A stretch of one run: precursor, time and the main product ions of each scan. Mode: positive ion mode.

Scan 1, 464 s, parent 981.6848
#Product m/z	Abund
184.074	13.06
787.664	100.00
981.685	23.47

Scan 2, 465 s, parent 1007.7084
#Product m/z	Abund
184.074	12.28
813.678	100.00
1007.708	20.26

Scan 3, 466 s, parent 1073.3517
#Product m/z	Abund
266.998	8.47
281.050	25.76
282.051	9.89
341.017	25.59
342.017	13.18
355.069	98.39
356.070	52.80
371.100	91.84
372.101	52.66
429.086	59.96
430.088	44.78
445.118	59.20
446.119	45.26
503.104	25.76
504.105	24.64
519.135	10.17
520.137	10.25
1038.263	100.00

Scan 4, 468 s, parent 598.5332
#Product m/z	Abund
299.256	19.10
313.276	15.50
325.264	4.44
325.280	5.77
327.289	3.50
339.283	10.17
339.293	6.15
563.498	100.00
598.540	15.05

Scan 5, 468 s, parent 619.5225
#Product m/z	Abund
263.239	2.76
337.269	2.31
339.287	10.60
341.309	1.80
527.480	8.38
545.479	6.63
601.519	67.24
619.524	100.00

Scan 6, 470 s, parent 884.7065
#Product m/z	Abund
184.073	11.44
824.661	12.14
825.667	2.24
826.662	100.00
884.709	14.54

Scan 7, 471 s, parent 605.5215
#Product m/z	Abund
57.073	2.51
59.064	17.62
59.087	6.64
215.145	4.87
217.019	25.61
223.050	8.73
229.850	4.03
271.211	13.14
279.111	10.87
279.129	1.67
297.119	3.44
335.172	8.43
343.079	11.08
361.094	1.26
411.050	27.44
541.452	4.64
549.256	1.56
605.523	100.00

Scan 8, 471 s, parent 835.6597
#Product m/z	Abund
652.595	13.44
776.587	23.72
835.660	100.00

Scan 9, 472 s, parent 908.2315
#Product m/z	Abund
223.064	4.52
266.998	4.79
281.051	13.11
285.009	1.68
297.082	5.61
299.061	4.20
341.017	14.53
355.069	44.85
359.028	3.00
371.101	53.66
415.035	2.09
429.088	24.90
445.119	37.18
447.098	1.30
503.105	5.71
519.137	7.70
521.115	2.54
908.232	100.00

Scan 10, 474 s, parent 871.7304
#Product m/z	Abund
184.073	16.52
811.657	3.46
813.679	100.00
871.730	18.51

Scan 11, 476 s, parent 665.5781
#Product m/z	Abund
59.064	15.11
263.263	3.72
280.267	3.84
281.264	2.88
340.303	5.28
369.341	3.30
497.240	5.11
497.268	6.38
552.313	1.35
608.386	11.30
609.399	8.48
629.537	19.17
629.607	5.75
630.538	31.18
647.544	1.46
647.613	24.54
648.540	26.03
665.576	100.00

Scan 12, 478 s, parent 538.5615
#Product m/z	Abund
59.064	24.08
223.061	12.89
223.113	5.16
281.053	14.48
283.044	8.72
497.281	7.70
521.126	7.89
521.519	100.00
538.558	66.41

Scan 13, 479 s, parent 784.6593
#Product m/z	Abund
236.238	3.08
264.267	21.68
586.592	12.82
588.599	2.60
604.598	47.46
622.611	6.37
766.649	100.00
784.656	46.95

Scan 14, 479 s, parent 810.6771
#Product m/z	Abund
184.074	3.39
252.269	2.03
264.267	19.32
282.281	2.49
600.604	2.27
612.607	11.88
614.618	2.42
616.179	2.47
630.611	51.76
648.620	5.85
792.664	100.00
806.638	2.15
810.675	56.20

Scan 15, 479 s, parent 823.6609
#Product m/z	Abund
640.594	12.02
764.587	23.99
821.008	0.73
823.660	100.00

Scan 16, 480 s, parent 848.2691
#Product m/z	Abund
184.081	1.26
253.089	1.47
281.050	5.43
297.086	2.76
341.019	7.57
355.071	21.95
359.016	1.31
371.098	29.64
415.035	1.88
429.088	15.06
445.117	20.25
503.092	2.59
519.146	3.16
519.156	2.03
823.669	4.98
833.648	5.34
833.683	5.01
848.268	100.00

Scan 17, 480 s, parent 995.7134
#Product m/z	Abund
184.073	12.10
801.675	100.00
995.707	29.76

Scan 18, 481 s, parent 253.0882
#Product m/z	Abund
59.064	45.92
88.938	4.37
114.954	3.30
116.969	81.15
134.979	5.94
152.990	2.64
195.037	100.00
253.090	10.80

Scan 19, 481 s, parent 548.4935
#Product m/z	Abund
59.065	2.33
149.061	16.82
151.100	2.48
163.111	87.40
167.073	5.22
205.120	51.03
223.127	4.53
277.183	6.73
428.005	6.27
475.406	67.63
475.426	47.02
475.447	16.52
531.461	11.64
531.486	9.31
548.499	100.00

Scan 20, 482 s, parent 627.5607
#Product m/z	Abund
59.064	29.61
121.100	0.60
133.105	0.62
313.276	12.32
339.288	26.64
433.116	2.25
522.456	6.19
577.511	21.47
627.557	100.00

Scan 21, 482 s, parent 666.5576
#Product m/z	Abund
161.095	34.77
162.098	18.98
203.106	37.08
204.108	15.21
369.352	100.00
473.394	11.58
474.403	9.28
475.389	13.93
475.404	9.29
529.455	38.50
529.475	14.71
530.445	14.72
530.466	14.72
531.467	88.38
545.442	32.32
547.473	9.97
649.408	10.86
666.565	60.50

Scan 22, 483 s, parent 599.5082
#Product m/z	Abund
59.063	20.02
59.075	2.64
231.088	3.48
564.502	17.66
599.508	100.00

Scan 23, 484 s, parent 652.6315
#Product m/z	Abund
59.063	15.30
337.270	6.12
339.287	3.34
353.267	4.22
355.282	12.43
355.313	5.33
379.282	5.29
435.343	6.35
463.369	3.90
465.389	2.35
491.406	10.13
519.437	9.25
576.562	7.14
616.574	9.00
617.540	15.31
617.563	7.48
634.613	25.83
652.631	100.00

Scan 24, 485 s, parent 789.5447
#Product m/z	Abund
116.968	6.34
184.073	8.38
195.035	100.00
648.636	2.57
789.549	16.61

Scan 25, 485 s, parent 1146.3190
#Product m/z	Abund
221.084	5.33
266.999	5.07
281.051	14.92
297.082	5.35
299.061	4.75
341.017	14.36
355.069	39.58
371.100	46.63
415.036	4.90
429.087	41.55
445.118	43.92
503.106	24.32
519.137	13.28
577.124	7.10
1095.250	6.81
1111.280	53.91
1142.623	4.64
1146.314	100.00

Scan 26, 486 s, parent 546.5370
#Product m/z	Abund
57.071	1.19
89.061	6.27
89.073	1.11
133.086	2.26
149.055	1.44
151.097	41.11
177.157	1.04
217.163	1.73
333.288	4.30
347.323	6.95
529.356	2.71
529.515	2.71
546.539	100.00

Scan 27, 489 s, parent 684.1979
#Product m/z	Abund
73.049	1.67
147.066	2.42
207.033	4.16
221.084	11.27
225.043	2.36
266.998	4.21
281.051	7.04
295.103	3.01
324.987	1.58
341.017	33.74
355.069	27.32
359.028	7.01
400.983	5.20
429.088	57.23
475.003	2.14
489.054	2.66
682.005	1.54
684.198	100.00

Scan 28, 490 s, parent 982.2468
#Product m/z	Abund
223.063	0.78
266.996	1.94
281.051	4.14
285.013	1.19
299.061	1.40
341.021	4.77
355.070	14.81
371.100	23.78
415.031	1.59
429.086	9.46
445.117	12.50
503.109	3.48
519.128	4.82
837.665	3.06
838.662	1.06
900.702	0.70
979.115	1.96
982.249	100.00

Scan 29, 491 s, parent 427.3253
#Product m/z	Abund
118.920	1.54
162.947	5.39
180.967	3.79
184.073	3.82
262.980	9.13
264.270	18.31
314.211	2.50
344.984	19.62
418.313	12.96
418.330	34.77
427.329	100.00

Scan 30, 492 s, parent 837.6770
#Product m/z	Abund
654.612	14.26
778.603	27.49
834.989	0.68
837.674	100.00

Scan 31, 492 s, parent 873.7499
#Product m/z	Abund
184.074	16.71
815.694	100.00
873.745	13.48

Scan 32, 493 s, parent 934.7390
#Product m/z	Abund
184.074	9.33
655.621	3.42
837.668	11.12
838.664	7.14
838.684	4.76
872.643	2.43
874.632	3.95
876.675	100.00
877.177	2.43
904.650	2.47
914.628	2.48
934.731	21.34

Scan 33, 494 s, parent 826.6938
#Product m/z	Abund
184.073	35.40
279.089	6.08
419.345	2.19
475.411	5.42
548.499	2.96
654.608	17.69
685.617	4.58
778.601	35.84
809.545	2.76
815.696	100.00
816.698	2.50

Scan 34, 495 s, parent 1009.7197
#Product m/z	Abund
184.073	12.70
815.694	100.00
1009.718	25.63

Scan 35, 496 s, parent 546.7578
#Product m/z	Abund
127.143	2.34
161.094	7.17
195.035	2.42
203.116	2.46
219.172	8.53
235.167	3.71
248.171	2.72
261.148	13.70
276.169	24.80
329.312	2.51
419.350	7.67
473.386	11.29
475.405	3.77
476.305	3.02
490.403	3.83
529.377	3.98
529.458	100.00
529.554	2.39

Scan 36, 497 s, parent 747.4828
#Product m/z	Abund
217.018	85.16
553.457	73.93
747.483	100.00

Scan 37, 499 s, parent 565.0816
#Product m/z	Abund
116.971	3.58
195.036	26.56
226.898	2.01
268.953	2.55
310.998	5.38
329.007	13.88
353.051	2.51
371.053	100.00
491.422	2.21
565.086	8.81

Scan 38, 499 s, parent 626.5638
#Product m/z	Abund
313.277	2.38
327.289	14.25
339.288	11.65
591.531	100.00
609.559	2.85
626.572	18.21

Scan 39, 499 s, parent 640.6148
#Product m/z	Abund
195.039	1.24
265.251	4.82
282.281	3.73
300.289	10.25
318.301	2.64
339.280	3.27
340.298	9.98
340.360	2.73
533.223	2.05
604.603	2.91
605.535	50.05
622.611	36.60
623.307	9.97
640.616	100.00

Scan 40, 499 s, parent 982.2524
#Product m/z	Abund
223.064	2.86
266.999	3.72
281.051	9.83
285.011	1.21
297.081	4.96
299.061	2.96
341.018	11.24
355.070	36.82
359.027	2.60
371.101	47.22
415.034	2.41
429.087	22.53
445.119	32.84
503.103	5.44
519.135	7.70
593.152	1.57
595.131	1.37
982.248	100.00

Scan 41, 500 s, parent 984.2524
#Product m/z	Abund
281.051	5.08
299.066	2.61
341.018	5.34
343.015	2.65
355.070	19.04
356.071	9.00
357.068	10.16
371.101	21.97
372.102	10.96
373.100	12.34
429.087	8.76
430.088	5.49
431.086	6.67
445.119	12.32
446.120	7.63
447.117	10.63
521.134	3.16
984.248	100.00

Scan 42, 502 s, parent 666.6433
#Product m/z	Abund
59.063	6.55
282.278	2.30
300.289	1.73
311.297	2.16
337.273	10.89
369.342	26.25
393.305	2.20
590.576	3.33
629.512	2.51
630.606	4.10
631.560	82.03
648.619	22.18
649.556	6.23
666.639	100.00

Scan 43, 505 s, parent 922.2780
#Product m/z	Abund
184.074	1.66
223.064	1.28
264.268	2.57
267.001	2.41
281.052	3.69
297.087	1.11
341.018	7.90
355.070	24.30
359.035	0.92
371.101	26.05
415.037	1.34
429.087	10.68
445.118	17.58
503.102	3.13
519.126	2.63
593.133	0.85
614.609	0.96
922.284	100.00

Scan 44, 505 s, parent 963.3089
#Product m/z	Abund
59.062	23.18
221.081	14.85
281.054	29.57
282.276	32.85
341.022	20.40
355.067	53.64
371.106	14.73
429.086	63.36
430.085	29.96
503.106	42.89
769.044	30.63
851.715	19.84
904.694	40.26
904.735	13.42
905.740	17.91
930.225	42.13
930.291	23.34
946.265	100.00

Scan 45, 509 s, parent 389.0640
#Product m/z	Abund
116.969	37.04
134.977	5.65
152.989	2.07
195.036	100.00
311.000	2.06
329.010	2.17
371.053	25.49
389.066	8.23

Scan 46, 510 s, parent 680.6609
#Product m/z	Abund
59.064	18.92
264.268	1.53
381.301	2.40
383.318	2.03
409.333	0.60
439.204	0.52
463.379	2.06
491.405	1.51
495.265	2.85
519.437	1.64
551.325	3.17
603.528	0.59
604.598	4.84
607.389	4.07
622.609	1.14
663.449	12.52
678.485	0.69
680.663	100.00

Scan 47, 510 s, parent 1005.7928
#Product m/z	Abund
280.264	4.83
282.279	50.20
308.296	28.93
310.311	6.68
330.281	2.83
581.480	4.14
583.504	11.55
609.522	28.61
611.537	5.27
720.496	2.51
722.491	2.72
722.519	6.98
748.532	6.18
811.583	4.89
945.557	5.75
988.767	100.00
1005.788	51.56

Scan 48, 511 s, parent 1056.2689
#Product m/z	Abund
223.065	0.58
266.999	1.24
281.052	2.75
285.009	0.57
297.082	1.30
299.062	0.66
341.018	3.95
355.070	13.53
359.032	1.03
371.101	18.70
415.036	0.95
429.087	9.54
445.120	12.43
503.105	1.86
519.138	2.79
593.158	0.77
1052.887	0.63
1056.272	100.00

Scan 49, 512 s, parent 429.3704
#Product m/z	Abund
116.969	3.27
159.124	1.98
163.116	3.00
165.091	31.37
177.098	11.47
193.026	2.18
195.035	21.26
201.131	2.22
235.189	2.40
275.190	11.70
317.270	5.58
329.004	5.69
353.036	5.89
353.056	1.47
371.051	53.08
371.087	5.82
411.357	4.77
429.370	100.00

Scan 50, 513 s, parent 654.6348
#Product m/z	Abund
264.268	10.17
282.278	5.71
318.300	1.96
355.277	4.15
355.299	1.88
355.319	2.26
381.302	4.21
383.324	4.70
437.361	3.14
495.432	4.90
525.184	3.21
619.567	7.97
636.622	18.74
636.653	3.46
637.294	7.57
637.332	3.03
652.553	1.53
654.630	100.00

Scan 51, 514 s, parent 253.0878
#Product m/z	Abund
59.064	37.67
88.939	3.44
114.954	3.18
116.969	73.68
134.979	7.86
152.989	2.68
195.036	100.00
253.088	9.99

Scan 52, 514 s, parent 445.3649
#Product m/z	Abund
83.086	4.11
139.071	69.19
307.302	31.64
316.188	32.10
324.999	56.93
340.924	8.33
341.020	16.08
417.388	27.66
428.313	37.35
445.369	100.00

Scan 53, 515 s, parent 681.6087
#Product m/z	Abund
59.063	46.17
369.356	2.90
380.300	2.56
381.301	2.92
383.318	7.04
384.320	11.03
407.316	6.94
408.319	10.45
436.342	3.20
495.271	2.49
496.264	6.53
548.476	3.80
552.328	6.76
576.505	13.12
605.606	7.20
608.397	11.47
664.456	36.47
681.605	100.00

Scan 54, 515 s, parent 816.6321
#Product m/z	Abund
116.969	9.26
184.072	40.01
185.076	2.33
195.035	100.00
622.613	8.55
635.638	2.16
636.638	2.16
652.655	2.19
654.658	17.52
675.633	45.62
675.666	6.68
747.508	7.02
758.558	23.58
758.587	10.61
765.511	9.48

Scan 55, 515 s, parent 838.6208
#Product m/z	Abund
217.017	10.01
610.249	2.36
644.588	100.00
655.615	4.89
761.492	3.95
761.524	5.27
820.673	2.73

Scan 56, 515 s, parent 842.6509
#Product m/z	Abund
59.065	1.91
116.967	4.77
134.978	2.57
152.993	2.73
184.071	11.23
195.036	59.57
217.021	1.63
630.622	2.77
701.649	4.39
782.540	4.63
784.585	12.37
825.699	4.76
842.657	100.00

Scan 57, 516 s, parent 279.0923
#Product m/z	Abund
95.010	2.62
98.977	100.00
116.987	7.68
149.023	18.48
158.012	2.53
158.996	45.48
159.033	30.10
173.045	3.54
177.007	14.56
177.045	10.82
201.048	33.03
219.021	6.30
219.052	14.64
219.091	13.73
237.064	6.21
279.092	58.45

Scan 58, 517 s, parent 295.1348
#Product m/z	Abund
114.952	2.54
116.968	49.54
134.978	6.95
152.987	2.17
195.036	79.15
237.083	100.00
295.135	5.89

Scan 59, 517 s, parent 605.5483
#Product m/z	Abund
81.071	3.16
147.116	1.83
215.139	1.47
217.018	25.56
217.105	4.44
237.241	1.55
265.271	1.64
279.123	10.91
335.179	0.92
411.047	14.98
493.196	1.12
605.545	100.00

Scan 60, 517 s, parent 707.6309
#Product m/z	Abund
59.064	100.00
60.064	7.66
262.255	5.42
263.251	5.95
408.323	7.98
409.341	13.14
410.343	9.56
490.392	8.75
518.424	5.14
602.536	12.18
612.589	4.19
613.601	12.58
630.629	11.34
631.614	37.20
631.663	5.67
649.650	4.32
671.604	6.59
705.374	7.50

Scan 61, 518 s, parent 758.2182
#Product m/z	Abund
147.067	4.30
149.046	2.68
207.033	3.61
221.085	11.38
266.999	2.47
281.052	41.21
295.104	3.39
299.062	10.91
326.966	4.58
341.018	22.42
355.070	19.40
359.028	4.64
415.036	18.57
429.088	30.52
503.106	42.02
741.192	2.43
755.780	2.31
758.215	100.00

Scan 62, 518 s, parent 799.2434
#Product m/z	Abund
59.064	27.25
217.018	5.81
411.046	10.55
605.071	3.21
796.675	1.51
799.243	100.00

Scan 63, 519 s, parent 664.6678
#Product m/z	Abund
59.064	13.57
278.283	8.03
279.286	5.94
280.290	3.95
369.349	3.39
496.267	2.75
551.320	2.07
552.324	2.07
606.611	3.48
628.618	4.86
628.666	1.77
629.519	4.65
629.550	3.86
646.636	38.89
646.672	1.99
647.560	8.08
647.660	8.31
664.664	100.00

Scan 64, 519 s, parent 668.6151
#Product m/z	Abund
339.291	15.50
369.333	20.20
632.631	3.35
633.576	100.00
650.641	10.82
651.338	2.76
651.574	4.54
668.620	33.59

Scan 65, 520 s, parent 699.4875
#Product m/z	Abund
147.116	1.50
161.135	2.62
175.148	2.46
176.153	1.65
189.167	1.42
247.238	1.95
271.246	1.36
295.229	1.42
296.239	2.85
369.173	1.19
369.354	25.24
370.353	29.05
376.058	1.60
579.535	27.88
601.517	20.21
639.155	5.75
664.575	7.73
699.487	100.00

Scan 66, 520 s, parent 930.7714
#Product m/z	Abund
184.072	12.30
491.364	5.18
493.389	6.92
531.419	6.28
577.497	4.68
601.509	22.44
603.522	4.78
613.464	12.60
613.489	25.48
615.498	17.87
771.588	5.95
771.619	22.71
819.521	4.46
870.672	5.74
872.708	100.00
877.710	7.41
877.737	9.48
895.730	47.18

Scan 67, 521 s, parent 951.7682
#Product m/z	Abund
59.063	6.02
184.079	1.75
866.705	7.62
869.715	1.91
889.460	0.96
891.724	6.76
934.784	1.98
951.763	100.00

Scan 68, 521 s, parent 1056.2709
#Product m/z	Abund
223.063	1.24
266.998	2.46
281.050	6.08
285.008	0.89
297.081	2.53
299.060	1.75
341.017	7.70
355.069	26.29
359.028	1.49
371.101	36.18
415.032	1.15
429.087	17.05
445.118	24.08
503.105	3.78
519.136	5.35
593.153	1.28
1052.867	0.99
1056.266	100.00

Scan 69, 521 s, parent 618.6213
#Product m/z	Abund
250.263	2.34
252.266	2.35
264.268	44.07
278.286	24.38
282.276	10.59
296.299	1.70
540.147	4.58
588.613	4.78
600.600	9.66
618.612	100.00

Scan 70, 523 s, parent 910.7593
#Product m/z	Abund
184.069	3.05
259.207	2.17
261.222	2.49
521.454	2.64
571.470	3.07
573.497	2.15
593.459	2.81
595.464	18.31
597.483	4.77
599.504	11.87
857.683	3.57
875.708	100.00

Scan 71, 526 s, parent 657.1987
#Product m/z	Abund
183.174	3.39
223.064	6.12
281.050	4.41
355.069	5.52
356.068	3.37
371.102	4.30
383.313	3.26
411.345	10.47
439.377	100.00
440.379	9.79
467.408	11.11
495.435	3.20

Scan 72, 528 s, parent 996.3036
#Product m/z	Abund
223.070	0.99
266.998	1.62
281.054	4.10
285.009	0.87
297.089	0.86
299.058	1.11
341.020	3.70
355.068	13.67
359.024	1.18
371.101	20.46
429.086	7.61
445.119	14.54
503.104	2.43
519.134	4.35
658.613	2.64
931.733	1.79
979.252	0.92
996.301	100.00

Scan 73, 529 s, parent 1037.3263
#Product m/z	Abund
59.063	8.51
309.300	12.57
341.013	7.62
355.071	16.50
356.065	7.22
371.103	7.76
415.040	6.56
429.083	8.34
446.117	7.87
504.121	5.42
612.532	6.23
915.001	12.18
977.420	11.33
1004.248	30.30
1019.806	18.64
1020.263	100.00
1020.313	20.58
1033.959	7.77

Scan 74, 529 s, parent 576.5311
#Product m/z	Abund
107.050	13.15
149.060	44.36
163.114	3.69
167.070	20.31
205.116	2.98
219.175	4.10
447.253	2.20
447.384	80.13
450.735	2.94
503.444	97.07
559.399	3.28
559.477	5.74
559.507	9.01
576.532	100.00

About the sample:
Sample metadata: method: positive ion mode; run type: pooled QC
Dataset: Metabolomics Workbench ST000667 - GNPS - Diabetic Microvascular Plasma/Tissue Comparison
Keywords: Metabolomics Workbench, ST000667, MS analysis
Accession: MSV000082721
